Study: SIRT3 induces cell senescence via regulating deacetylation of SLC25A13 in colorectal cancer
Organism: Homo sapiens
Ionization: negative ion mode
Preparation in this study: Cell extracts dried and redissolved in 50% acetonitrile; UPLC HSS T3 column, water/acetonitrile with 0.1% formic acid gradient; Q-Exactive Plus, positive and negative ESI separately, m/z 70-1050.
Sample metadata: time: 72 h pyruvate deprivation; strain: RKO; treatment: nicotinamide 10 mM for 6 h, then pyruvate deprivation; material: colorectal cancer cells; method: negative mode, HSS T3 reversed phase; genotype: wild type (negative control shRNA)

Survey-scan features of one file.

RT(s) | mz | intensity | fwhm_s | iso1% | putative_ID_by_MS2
488 | 304.0774 | 1.9e7 | 4 | 10 |
488 | 277.0585 | 1.8e7 | 4 | - |
488 | 303.0821 | 1.1e7 | 4 | 13 |
488 | 293.1132 | 9.4e6 | 4 | 22 |
488 | 320.0721 | 6.5e6 | 4 | 12 |
488 | 279.0556 | 5.7e6 | 4 | - |
488 | 406.1603 | 5.4e6 | 4 | - |
488 | 293.0534 | 4.6e6 | 4 | - |
488 | 125.0337 | 4.4e6 | 4 | - |
488 | 382.0989 | 3.9e6 | 4 | - | S-N6-succinyladenosine, C14H17N5O8 [M-H]-
488 | 374.1553 | 3.0e6 | 5 | 16 |
488 | 244.1290 | 2.9e6 | 5 | - |
488 | 100.0021 | 2.5e6 | 16 | - |
489 | 258.1448 | 2.4e6 | 5 | - |
489 | 378.0961 | 2.2e6 | 5 | 17 |
490 | 582.1886 | 7.9e6 | 4 | 26 |
490 | 221.0917 | 6.1e6 | 4 | 10 |
490 | 265.0819 | 4.3e6 | 5 | - |
490 | 187.1071 | 4.0e6 | 5 | - |
490 | 296.1126 | 4.0e6 | 5 | 14 |
490 | 201.1229 | 3.6e6 | 5 | - |
490 | 231.1336 | 3.0e6 | 4 | - |
490 | 491.0915 | 2.2e6 | 8 | - |
491 | 245.1130 | 1.8e7 | 6 | 11 |
491 | 281.0978 | 1.6e7 | 7 | 9 |
491 | 227.1023 | 5.2e6 | 5 | 14 |
491 | 111.0181 | 3.3e6 | 163 | 8 |
492 | 218.1019 | 4.4e8 | 4 | 10 |
492 | 437.2123 | 1.1e8 | 4 | 19 | C18H33N2O10-
492 | 472.1566 | 1.4e7 | 4 | 19 | C20H22N7O7-
492 | 254.0788 | 5.7e6 | 5 | 10 | C9H17NO5 [M+Cl]-
492 | 146.0804 | 5.1e6 | 4 | 6 |
492 | 459.1942 | 4.6e6 | 4 | - | C18H32N2NaO10-
492 | 83.0232 | 4.4e6 | 5 | - |
492 | 390.1325 | 4.3e6 | 4 | 18 |
492 | 286.0896 | 4.1e6 | 5 | - | C10H17NNaO7-
492 | 316.1500 | 4.1e6 | 8 | 20 | C13H22N3O6-
492 | 464.2230 | 4.0e6 | 4 | 18 |
492 | 392.1481 | 3.4e6 | 4 | - |
492 | 411.1253 | 3.0e6 | 4 | 18 |
